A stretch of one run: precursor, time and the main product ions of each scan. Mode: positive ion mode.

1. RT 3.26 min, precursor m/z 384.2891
Mass|rel_int
382.218|0.46
381.708|0.31
366.230|0.27
340.709|0.35
339.179|0.26
330.690|0.30
327.106|0.30
323.116|0.30
285.118|0.27
277.259|0.26
277.097|0.26
263.152|0.28
243.151|0.51
225.144|0.33
221.138|1.00
202.894|0.39
199.121|0.61
177.109|0.27
133.081|0.56
106.058|0.27
104.910|0.26
102.070|0.39

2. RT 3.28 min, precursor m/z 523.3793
Mass|rel_int
520.263|0.41
513.279|0.40
512.784|0.78
512.266|1.00
501.773|0.45
480.473|0.41
426.263|0.41
395.042|0.50
345.124|0.39
320.178|0.42
316.670|0.80
303.079|0.42
285.004|0.39
265.161|0.40
235.076|0.45
233.024|0.48
199.094|0.40
198.079|0.40
151.099|0.38
137.066|0.39
133.087|0.76
129.099|0.40

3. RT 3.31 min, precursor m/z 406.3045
Mass|rel_int
404.237|0.56
392.022|0.29
391.183|0.57
389.100|0.31
376.114|0.32
353.130|0.31
347.146|0.28
336.104|0.34
333.195|0.28
331.697|0.29
330.198|0.31
309.194|0.35
287.175|0.34
244.132|0.32
243.151|0.55
241.128|0.31
221.138|0.33
199.120|0.28
177.110|1.00
157.102|0.28
155.098|0.29
133.083|0.32

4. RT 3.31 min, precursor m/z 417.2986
Mass|rel_int
415.266|1.00
408.215|0.35
406.749|0.92
406.241|0.69
397.142|0.36
393.221|0.36
384.185|0.43
379.162|0.36
362.193|0.35
344.929|0.38
338.121|0.36
274.183|0.37
274.140|0.34
222.144|0.39
210.111|0.66
188.101|0.58
177.118|0.44
173.097|0.34
166.097|0.34
133.087|0.82
125.101|0.38
124.083|0.41

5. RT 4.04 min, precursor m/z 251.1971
Mass|rel_int
249.148|1.00
249.110|0.55
248.963|0.48
235.167|0.50
213.065|0.91
208.118|0.70
205.083|0.68
202.110|0.39
191.105|0.71
187.009|0.79
183.216|0.79
150.913|0.09
117.050|0.59
107.079|0.66

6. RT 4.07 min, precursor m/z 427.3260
Mass|rel_int
410.216|0.74
409.342|1.00
395.236|0.86
385.243|0.59
382.657|0.61
377.284|0.68
375.678|0.64
348.100|0.61
341.195|0.55
289.219|0.59
277.094|0.57
265.160|0.82
193.083|0.72
188.097|0.61
174.077|0.76
169.008|0.61
168.101|0.59
167.073|0.59
166.084|0.59
117.087|0.55
103.075|0.57
102.065|0.59

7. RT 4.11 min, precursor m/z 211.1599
Mass|rel_int
209.111|1.00
195.146|0.58
191.138|0.53
190.080|0.88
188.023|0.57
183.097|0.15
175.110|0.68
165.123|0.65
165.075|0.90
149.073|0.57
105.075|0.93

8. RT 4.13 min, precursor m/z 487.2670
Mass|rel_int
485.252|0.11
478.861|0.10
453.232|0.07
448.132|0.07
424.121|0.07
399.250|0.09
365.720|0.07
346.175|0.07
326.143|0.21
325.142|1.00
237.088|0.07
221.110|0.07
217.045|0.07
210.109|0.07
208.865|0.10
178.104|0.07
177.056|0.08
167.065|0.07
146.039|0.07
137.057|0.10
133.089|0.08
129.071|0.08

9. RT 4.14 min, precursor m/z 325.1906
Mass|rel_int
323.178|0.83
323.140|0.34
309.112|0.28
307.187|0.46
289.179|0.42
285.276|0.46
267.158|0.62
265.138|0.34
259.167|0.42
243.132|0.41
238.106|0.57
229.163|0.53
229.085|0.53
227.161|0.44
213.166|0.32
197.083|0.40
181.064|0.45
179.102|0.28
179.075|0.44
152.059|0.44
123.119|0.52
107.046|1.00

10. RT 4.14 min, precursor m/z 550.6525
Mass|rel_int
548.801|0.62
548.573|0.40
543.541|0.36
534.071|0.41
511.227|0.41
470.173|0.46
461.240|0.41
458.177|0.37
432.163|0.40
381.191|0.35
375.219|0.40
372.702|0.39
346.957|0.38
323.839|0.38
309.168|0.38
279.827|0.39
221.137|0.96
199.124|1.00
197.223|0.42
166.089|0.38
155.095|0.36
102.066|0.40

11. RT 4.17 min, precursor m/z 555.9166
Mass|rel_int
554.341|0.41
553.332|1.00
553.155|0.32
550.313|0.29
549.557|0.27
540.321|0.27
540.090|0.42
539.808|0.37
521.289|0.27
428.192|0.31
307.103|0.25
295.072|0.27
294.851|0.33
265.160|0.31
250.828|0.33
218.079|0.41
212.128|0.31
210.023|0.28
163.109|0.28
155.107|0.30
146.094|0.39
133.086|0.26

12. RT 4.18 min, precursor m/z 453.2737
Mass|rel_int
453.274|0.54
451.266|1.00
449.333|0.47
435.257|0.41
413.665|0.31
412.815|0.34
399.285|0.32
387.684|0.34
372.967|0.34
347.186|0.35
335.181|0.31
277.054|0.39
256.132|0.31
238.994|0.36
236.065|0.33
210.112|0.39
194.096|0.36
157.089|0.30
146.058|0.37
134.033|0.37
121.063|0.30
109.094|0.30

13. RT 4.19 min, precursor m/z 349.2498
Mass|rel_int
347.279|0.55
347.175|0.50
347.138|0.70
337.236|0.56
325.079|0.55
320.164|0.73
316.202|0.58
315.177|0.50
309.038|0.76
293.179|0.55
291.083|0.88
266.045|0.65
236.077|1.00
217.048|0.80
213.108|0.59
190.910|0.65
190.196|0.50
190.108|0.97
176.929|0.68
137.059|0.77
130.075|0.71
93.973|1.00

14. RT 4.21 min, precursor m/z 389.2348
Mass|rel_int
389.229|0.37
372.276|0.38
345.128|0.37
337.119|0.35
327.120|0.35
315.238|0.34
313.103|0.40
289.842|0.38
261.070|0.34
257.845|0.41
257.124|0.34
245.069|0.35
236.111|0.50
217.075|0.44
195.132|0.36
189.113|0.47
179.070|0.36
157.079|0.34
155.068|1.00
138.107|0.41
122.035|0.43
109.097|0.41

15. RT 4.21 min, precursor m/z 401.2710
Mass|rel_int
369.153|0.88
360.098|1.00
358.193|0.75
352.117|0.79
350.685|0.89
295.145|0.80
283.266|0.75
263.100|0.82
259.164|0.73
250.120|0.86
237.100|0.77
213.105|0.82
209.116|0.82
205.088|1.00
193.127|0.91
171.098|0.79
165.047|0.73
158.091|0.79
152.108|0.79
126.095|0.75
120.086|0.80
109.063|0.80

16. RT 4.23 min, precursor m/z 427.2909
Mass|rel_int
425.319|0.42
425.244|1.00
413.217|0.69
412.242|0.39
409.256|0.51
395.284|0.36
388.257|0.40
385.181|0.42
375.208|0.46
369.199|0.35
368.122|0.38
352.118|0.59
286.997|0.53
263.203|0.36
249.145|0.41
243.163|0.43
228.089|0.56
226.227|0.51
225.091|0.41
221.081|0.38
210.112|0.41
163.107|0.52

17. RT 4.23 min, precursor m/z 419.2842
Mass|rel_int
401.257|0.42
401.216|1.00
387.218|0.62
387.137|0.39
385.259|0.37
383.204|0.39
329.027|0.46
299.173|0.36
265.112|0.39
256.811|0.39
246.141|0.39
245.136|0.76
231.118|0.52
213.114|0.75
195.074|0.46
191.069|0.38
181.083|0.41
157.082|0.48
147.046|0.44
139.075|0.41
135.077|0.36
121.039|0.36

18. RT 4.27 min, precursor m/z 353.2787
Mass|rel_int
351.212|1.00
338.168|0.48
337.269|0.51
335.214|0.41
324.118|0.63
302.223|0.62
292.157|0.56
291.155|0.49
288.248|0.58
288.161|0.40
273.218|0.42
271.947|0.49
261.163|0.48
251.068|0.70
231.059|0.60
224.082|0.62
208.135|0.48
195.129|0.63
175.068|0.49
165.123|0.67
128.985|0.71
105.036|0.44

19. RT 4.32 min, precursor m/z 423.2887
Mass|rel_int
421.244|1.00
421.179|0.52
409.253|0.42
389.151|0.37
388.248|0.45
379.204|0.51
360.124|0.39
345.657|0.51
339.202|0.44
315.152|0.40
307.145|0.50
287.175|0.49
285.165|0.56
279.837|0.51
247.154|0.43
245.137|0.36
245.065|0.53
167.067|0.40
143.103|0.35
137.006|0.35
133.051|0.37
121.074|0.52

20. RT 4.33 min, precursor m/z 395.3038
Mass|rel_int
393.222|1.00
393.142|0.78
385.121|0.53
377.271|0.55
377.213|0.58
377.196|0.61
359.245|0.61
342.029|0.61
337.163|0.65
307.142|0.58
281.170|0.54
252.179|0.99
192.078|0.66
189.121|0.57
175.035|0.58
171.050|0.80
145.100|0.54
145.023|0.72
143.081|0.57
135.079|0.81
125.020|0.58
107.085|0.82

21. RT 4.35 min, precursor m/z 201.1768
Mass|rel_int
165.129|0.77
164.204|0.88
145.124|0.73
140.109|0.80
131.003|0.95
127.114|0.86
121.102|1.00
109.101|0.54

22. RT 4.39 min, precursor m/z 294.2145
Mass|rel_int
276.164|0.13
275.156|0.15
268.127|0.21
254.139|0.15
242.109|0.19
237.940|0.19
236.111|0.16
233.081|0.18
229.163|0.13
226.870|0.15
212.081|0.19
205.128|0.12
199.091|0.19
167.106|0.21
160.132|0.25
157.808|0.15
155.142|0.14
141.087|0.19
140.037|1.00
125.101|0.15
96.999|0.19
95.090|0.15

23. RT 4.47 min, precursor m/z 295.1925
Mass|rel_int
293.240|0.35
293.165|0.15
277.223|0.21
260.819|0.17
257.241|0.35
257.079|0.16
256.929|0.18
245.068|0.18
243.134|0.15
222.948|0.14
218.084|0.26
189.107|0.14
177.128|0.27
171.112|0.16
161.138|0.19
160.133|1.00
152.147|0.17
138.922|0.18
138.138|0.23
127.116|0.16
123.046|0.18
74.993|0.14

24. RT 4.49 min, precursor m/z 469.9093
Mass|rel_int
467.298|0.45
467.263|0.88
467.229|1.00
455.304|0.46
424.181|0.36
321.044|0.40
295.332|0.47
286.089|0.37
265.140|0.52
250.113|0.50
242.099|0.47
236.135|0.57
227.062|0.60
218.099|0.44
203.137|0.39
181.131|0.50
175.070|0.40
161.122|0.38
161.100|0.38
155.107|0.42
125.093|0.47
123.078|0.46

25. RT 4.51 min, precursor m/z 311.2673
Mass|rel_int
309.230|0.31
309.207|0.31
309.167|0.56
309.112|0.35
294.211|0.34
293.208|1.00
292.201|0.30
283.125|0.28
275.199|0.52
270.245|0.29
251.150|0.29
251.129|0.28
235.240|0.26
228.124|0.30
205.145|0.41
175.089|0.34
171.099|0.34
165.123|0.28
161.091|0.30
135.049|0.29
133.065|0.29
127.004|0.31

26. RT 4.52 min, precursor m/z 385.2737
Mass|rel_int
383.206|0.96
367.250|0.86
367.208|0.72
365.102|0.67
333.845|0.67
323.093|0.65
321.072|0.68
311.094|0.68
272.149|0.74
257.151|0.65
251.155|0.65
227.062|0.70
218.075|0.70
207.962|0.63
207.062|0.82
203.024|0.81
163.048|0.82
149.062|0.67
131.050|0.95
130.065|1.00
110.105|0.77
97.952|0.81

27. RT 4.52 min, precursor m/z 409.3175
Mass|rel_int
407.236|1.00
407.204|0.49
400.168|0.49
389.161|0.47
369.232|0.46
367.674|0.49
365.144|0.48
363.124|0.58
353.204|0.53
342.949|0.41
341.105|0.47
339.218|0.53
311.186|0.40
292.109|0.48
270.078|0.45
243.118|0.41
227.157|0.47
211.061|0.40
193.115|0.43
142.092|0.43
123.074|0.59
102.065|0.54

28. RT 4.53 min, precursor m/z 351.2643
Mass|rel_int
349.243|0.28
349.196|1.00
332.120|0.37
331.192|0.36
308.090|0.30
307.019|0.27
272.185|0.27
268.142|0.36
259.121|0.28
250.100|0.48
245.186|0.33
243.168|0.40
240.963|0.52
220.107|0.31
211.203|0.30
199.945|0.35
174.116|0.65
167.041|0.47
152.086|0.35
134.061|0.43
123.045|0.31
109.032|0.35

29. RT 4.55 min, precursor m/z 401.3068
Mass|rel_int
399.262|0.60
399.230|0.62
399.219|0.89
399.165|0.80
396.200|0.62
392.127|0.71
384.242|0.68
371.703|0.65
353.222|0.66
318.179|0.63
313.102|0.80
295.229|0.65
224.016|1.00
221.118|0.80
218.166|0.72
197.046|0.75
180.077|0.75
139.077|0.80
139.032|0.63
113.876|0.63
113.105|0.95
107.083|0.65

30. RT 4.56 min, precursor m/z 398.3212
Mass|rel_int
391.331|1.00
384.211|0.75
379.261|0.80
373.151|0.89
361.234|0.75
340.165|0.78
339.087|0.71
327.166|0.76
324.085|0.82
323.662|0.98
319.199|0.78
318.122|0.76
317.374|0.95
305.208|0.80
265.143|0.73
264.133|0.80
263.164|0.71
257.177|0.98
219.108|0.82
171.026|0.75
131.004|0.73
109.063|0.82

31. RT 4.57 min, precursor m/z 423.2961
Mass|rel_int
421.256|1.00
421.193|0.55
420.285|0.34
387.240|0.45
369.163|0.31
352.131|0.28
349.201|0.28
345.027|0.29
313.673|0.28
313.172|0.30
312.148|0.41
297.079|0.32
291.201|0.28
260.086|0.32
235.053|0.34
207.133|0.30
203.152|0.28
184.129|0.29
171.101|0.28
164.147|0.28
147.040|0.34
125.094|0.32

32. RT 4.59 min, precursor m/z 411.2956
Mass|rel_int
409.247|1.00
395.203|0.65
375.205|0.66
374.248|0.72
373.197|0.72
367.186|0.85
350.237|0.88
330.164|0.68
323.190|0.78
311.973|0.71
273.191|0.72
245.077|0.80
223.135|0.75
187.118|0.65
183.075|0.65
181.152|0.94
177.046|0.88
175.115|0.77
166.130|0.71
166.063|0.91
165.827|0.80
109.100|0.62

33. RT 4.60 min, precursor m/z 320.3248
Mass|rel_int
303.275|0.67
302.266|0.84
301.105|0.65
291.147|0.63
284.248|0.68
281.142|0.67
277.106|0.84
274.169|0.67
263.199|0.67
254.192|0.68
253.976|0.63
250.219|0.63
236.240|0.73
219.066|1.00
208.755|0.94
207.105|0.68
194.956|0.73
193.121|0.81
184.197|0.84
159.100|0.75
146.958|0.68
123.085|0.67

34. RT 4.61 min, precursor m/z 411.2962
Mass|rel_int
409.252|0.93
409.222|1.00
395.219|0.52
362.180|0.52
353.668|0.59
333.230|0.64
333.172|0.71
316.226|0.60
315.162|0.53
310.277|0.62
289.083|0.56
263.173|0.82
247.989|0.58
231.140|0.67
222.075|0.62
207.099|0.52
204.077|0.51
179.109|0.66
156.941|0.62
139.079|0.64
135.081|0.60
127.111|0.67

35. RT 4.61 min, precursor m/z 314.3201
Mass|rel_int
312.215|0.31
312.134|0.44
293.086|0.30
289.089|0.36
283.068|0.54
281.132|0.44
278.277|0.48
278.246|1.00
278.184|0.23
274.700|0.32
271.263|0.42
230.040|0.29
229.069|0.31
226.037|0.41
221.027|0.85
205.122|0.42
203.171|0.32
197.121|0.35
147.062|0.52
125.065|0.41
108.080|0.48
106.074|0.32

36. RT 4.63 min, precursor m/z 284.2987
Mass|rel_int
284.302|0.18
282.152|0.23
268.227|0.21
267.250|0.17
266.242|1.00
247.241|0.24
243.233|0.24
243.131|0.17
242.099|0.15
241.143|0.16
240.238|0.23
237.234|0.17
219.167|0.17
210.126|0.15
199.020|0.20
186.103|0.20
167.142|0.14
167.108|0.20
145.064|0.23
139.075|0.23
131.002|0.15
101.058|0.24

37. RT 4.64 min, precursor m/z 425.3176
Mass|rel_int
423.247|1.00
410.158|0.37
409.255|0.34
407.285|0.41
407.237|0.59
406.856|0.58
387.130|0.65
363.181|0.56
355.902|0.38
329.127|0.52
328.207|0.32
310.123|0.45
296.146|0.33
294.928|0.34
293.212|0.57
239.175|0.59
195.106|0.33
185.111|0.50
175.102|0.34
169.857|0.50
143.107|0.52
133.095|0.46

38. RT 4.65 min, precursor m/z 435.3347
Mass|rel_int
433.253|1.00
433.218|0.54
415.228|0.24
413.255|0.25
401.917|0.22
353.181|0.27
347.653|0.20
341.204|0.26
317.165|0.25
306.245|0.25
294.208|0.28
278.865|0.33
276.146|0.21
255.062|0.21
249.141|0.23
245.144|0.33
243.149|0.25
236.098|0.23
209.017|0.27
205.125|0.29
185.141|0.32
157.081|0.31

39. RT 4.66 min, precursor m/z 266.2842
Mass|rel_int
257.158|0.86
249.097|0.56
248.240|0.24
248.105|0.57
234.215|0.26
234.106|0.67
223.135|0.54
219.111|1.00
195.012|0.47
179.181|0.54
160.053|0.53
147.118|0.79
133.062|0.56
123.123|0.46
121.062|0.81
105.929|0.44

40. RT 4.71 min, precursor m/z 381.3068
Mass|rel_int
379.205|1.00
379.152|0.60
365.265|0.49
351.198|0.67
347.215|0.63
338.266|0.56
328.095|0.51
324.117|0.47
307.036|0.69
290.102|0.76
267.120|0.48
261.220|0.76
261.182|0.67
229.156|0.59
221.148|0.56
186.136|0.45
167.013|0.47
161.092|0.49
149.052|0.49
127.089|0.84
106.074|0.59
101.938|0.49

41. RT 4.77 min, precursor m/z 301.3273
Mass|rel_int
299.182|0.73
298.277|0.18
270.187|0.18
263.241|0.18
262.944|0.19
254.142|0.21
248.231|0.14
243.097|0.16
241.232|0.64
240.229|1.00
232.207|0.22
221.915|0.22
219.137|0.16
171.104|0.24
155.057|0.20
153.010|0.17
151.037|0.17
143.041|0.18
113.100|0.14
109.100|0.14
106.111|0.16
95.082|0.18

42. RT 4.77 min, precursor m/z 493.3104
Mass|rel_int
491.301|1.00
491.255|0.84
461.290|0.55
461.260|0.59
459.220|0.54
456.299|0.76
453.138|0.66
408.761|0.63
392.226|0.52
375.292|0.59
361.189|0.65
331.203|0.52
305.128|0.60
303.119|0.62
277.130|0.71
273.135|0.55
223.134|0.68
192.105|0.68
179.106|0.63
177.128|0.55
177.056|0.67
109.898|0.56

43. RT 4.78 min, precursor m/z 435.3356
Mass|rel_int
433.257|1.00
432.662|0.40
426.254|0.36
419.281|0.33
406.712|0.38
380.192|0.42
362.120|0.45
359.965|0.30
335.844|0.31
334.276|0.30
333.220|0.38
331.044|0.35
326.174|0.34
317.172|0.34
292.130|0.46
251.156|0.32
239.123|0.31
228.167|0.30
196.792|0.37
171.133|0.29
167.031|0.31
160.126|0.30

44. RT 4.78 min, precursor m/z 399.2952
Mass|rel_int
399.301|0.55
397.224|1.00
365.240|0.71
361.276|0.71
351.228|0.61
334.187|0.56
307.082|0.73
288.150|0.59
280.136|0.63
245.162|0.65
237.047|0.59
227.128|0.56
219.137|0.55
218.934|0.63
211.132|0.70
209.108|0.57
199.093|0.54
193.116|0.49
190.140|0.56
165.127|0.63
154.961|0.62
125.118|0.66

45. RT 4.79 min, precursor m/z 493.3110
Mass|rel_int
491.294|1.00
491.259|0.69
490.240|0.61
486.757|0.75
474.324|0.69
471.567|0.68
434.229|0.62
406.262|0.69
393.204|0.57
335.035|0.71
316.842|0.64
308.688|0.77
277.179|0.57
175.152|0.55
171.135|0.64
163.033|0.57
141.093|0.65
131.007|0.61
125.103|0.60
111.084|0.74
95.088|0.84
95.016|0.58

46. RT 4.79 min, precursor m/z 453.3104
Mass|rel_int
451.269|1.00
451.221|0.53
451.098|0.36
435.303|0.34
421.680|0.32
398.255|0.34
342.242|0.31
327.177|0.44
319.199|0.39
313.176|0.37
311.197|0.32
299.068|0.49
289.083|0.45
284.151|0.34
270.989|0.48
251.118|0.34
227.134|0.33
189.137|0.48
159.872|0.46
155.112|0.40
147.114|0.39
109.107|0.41

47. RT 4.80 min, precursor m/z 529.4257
Mass|rel_int
512.353|0.79
511.398|0.62
500.142|0.66
490.170|1.00
483.250|0.75
453.247|0.89
449.227|0.75
335.173|0.72
249.113|0.63
245.152|0.83
245.084|0.65
243.125|0.61
231.171|0.72
231.098|0.72
227.128|0.79
217.145|0.79
215.132|0.83
203.129|0.61
196.008|0.70
188.080|0.61
164.084|0.92
120.079|0.63

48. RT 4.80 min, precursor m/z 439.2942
Mass|rel_int
437.288|0.60
437.271|0.52
437.260|0.48
437.213|1.00
436.261|0.81
424.259|0.53
424.136|0.48
395.100|0.49
369.267|0.61
365.232|0.56
349.199|0.60
320.188|0.67
308.059|0.47
279.121|0.56
274.182|0.48
263.196|0.51
258.075|0.66
195.098|0.52
185.179|0.52
178.088|0.48
152.064|0.53
125.096|0.58

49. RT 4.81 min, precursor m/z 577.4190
Mass|rel_int
575.319|1.00
574.817|0.65
574.300|0.70
564.340|0.70
536.717|0.59
521.311|0.58
520.834|0.58
501.238|0.51
476.246|0.55
403.235|0.62
365.175|0.57
361.197|0.49
344.270|0.53
329.160|0.60
305.128|0.53
277.173|0.59
246.982|0.56
243.143|0.49
242.251|0.54
237.130|0.66
207.148|0.47
146.125|0.48

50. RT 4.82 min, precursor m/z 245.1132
Mass|rel_int
243.094|0.92
243.044|0.52
228.107|0.83
214.105|0.92
209.103|0.94
206.147|0.96
198.981|0.60
187.071|0.96
163.145|0.90
141.091|0.83
128.947|0.75
123.147|0.73
123.116|0.96
121.012|0.85
109.096|0.75
98.988|1.00

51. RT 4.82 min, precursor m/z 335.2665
Mass|rel_int
333.278|0.27
333.205|1.00
333.156|0.35
317.176|0.43
316.282|0.26
290.153|0.30
275.129|0.37
265.208|0.29
259.125|0.21
253.137|0.35
251.234|0.46
235.903|0.35
226.124|0.24
224.839|0.20
221.030|0.24
193.168|0.27
176.987|0.37
175.110|0.31
173.982|0.35
142.126|0.25
137.059|0.24
129.055|0.35

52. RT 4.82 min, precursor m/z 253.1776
Mass|rel_int
251.159|1.00
251.121|0.45
235.148|0.52
226.121|0.57
217.194|0.35
213.925|0.68
195.095|0.40
186.984|0.72
179.085|0.68
168.901|0.57
163.081|0.48
151.064|0.09
113.094|0.28
107.087|0.63

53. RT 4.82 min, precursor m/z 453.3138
Mass|rel_int
451.262|1.00
451.182|0.47
437.286|0.53
395.168|0.60
393.165|0.56
373.155|0.70
360.036|0.53
353.163|0.52
347.038|0.68
337.199|0.55
335.177|0.48
334.340|0.66
324.895|0.53
310.106|0.62
258.113|0.74
253.083|0.62
197.077|0.48
189.074|0.70
175.092|0.73
169.098|0.58
143.100|0.48
135.049|0.79

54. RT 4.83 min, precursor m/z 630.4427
Mass|rel_int
628.297|1.00
627.200|0.74
621.391|0.77
618.526|0.67
615.309|0.82
564.803|0.74
564.311|0.60
563.343|0.72
558.629|0.63
533.293|0.64
519.195|0.62
492.256|0.76
408.495|0.73
399.229|0.72
397.180|0.60
349.195|0.64
269.167|0.58
227.161|0.60
221.057|0.58
155.110|0.67
149.092|0.63
109.098|0.62

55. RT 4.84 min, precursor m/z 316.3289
Mass|rel_int
314.181|0.24
302.184|0.28
299.182|0.21
282.275|0.22
280.263|1.00
280.189|0.19
279.201|0.23
276.841|0.21
273.142|0.29
268.211|0.29
262.257|0.28
260.231|0.22
250.254|0.28
245.096|0.22
243.032|0.39
241.013|0.19
209.066|0.27
198.117|0.24
179.104|0.24
177.046|0.27
171.099|0.23
161.135|0.21

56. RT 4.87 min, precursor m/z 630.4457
Mass|rel_int
628.447|0.31
627.868|0.64
627.341|1.00
620.874|0.33
606.292|0.33
577.305|0.34
550.903|0.40
547.278|0.31
509.927|0.32
477.288|0.49
477.218|0.31
426.261|0.41
374.139|0.32
319.188|0.30
316.291|0.58
291.151|0.30
277.212|0.36
271.142|0.35
245.142|0.36
234.142|0.30
210.077|0.33
193.160|0.32

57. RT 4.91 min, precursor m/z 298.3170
Mass|rel_int
289.153|0.12
283.281|0.12
281.261|0.22
281.229|0.14
280.262|1.00
280.168|0.12
269.143|0.13
258.247|0.13
257.244|0.20
253.095|0.14
252.256|0.12
250.253|0.30
239.901|0.14
238.255|0.16
229.081|0.12
194.076|0.14
159.927|0.18
153.120|0.16
148.111|0.14
130.104|0.12
123.085|0.11
111.075|0.12

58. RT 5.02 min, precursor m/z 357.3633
Mass|rel_int
355.241|0.19
346.170|0.11
342.197|0.10
333.139|0.10
320.124|0.13
313.165|0.12
309.167|0.12
255.249|0.25
254.247|1.00
253.995|0.13
245.133|0.11
237.139|0.16
235.062|0.11
206.086|0.12
197.191|0.16
196.091|0.12
181.093|0.12
153.138|0.12
143.107|0.12
135.113|0.10
122.107|0.10
109.104|0.11

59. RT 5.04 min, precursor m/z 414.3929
Mass|rel_int
399.242|1.00
396.359|0.64
381.240|0.58
376.228|0.70
344.174|0.74
331.101|0.85
324.224|0.78
261.143|0.62
249.078|0.70
230.146|0.62
227.133|0.67
224.037|0.62
211.137|0.64
195.106|0.75
193.121|0.71
171.057|0.67
155.107|0.77
151.074|0.58
125.100|0.75
118.057|0.68
112.059|0.74
109.098|0.65

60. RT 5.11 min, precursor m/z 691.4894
Mass|rel_int
689.383|0.64
689.327|0.59
688.391|0.59
687.365|0.75
672.349|0.61
662.242|0.62
501.265|0.79
463.442|0.56
368.153|0.65
367.200|0.55
367.171|1.00
366.170|0.91
361.154|0.65
349.187|0.54
344.186|0.81
333.154|0.56
319.188|0.56
256.262|0.55
245.149|0.59
193.085|0.78
167.069|0.59
142.095|0.54

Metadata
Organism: Homo sapiens
Mass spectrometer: maXis
Sample: method: electrospray ionization (positive), C18 reverse phase, maXis Impact; extract: ethanol-water (1:1); material: skin swab; clinical group: healthy
Project: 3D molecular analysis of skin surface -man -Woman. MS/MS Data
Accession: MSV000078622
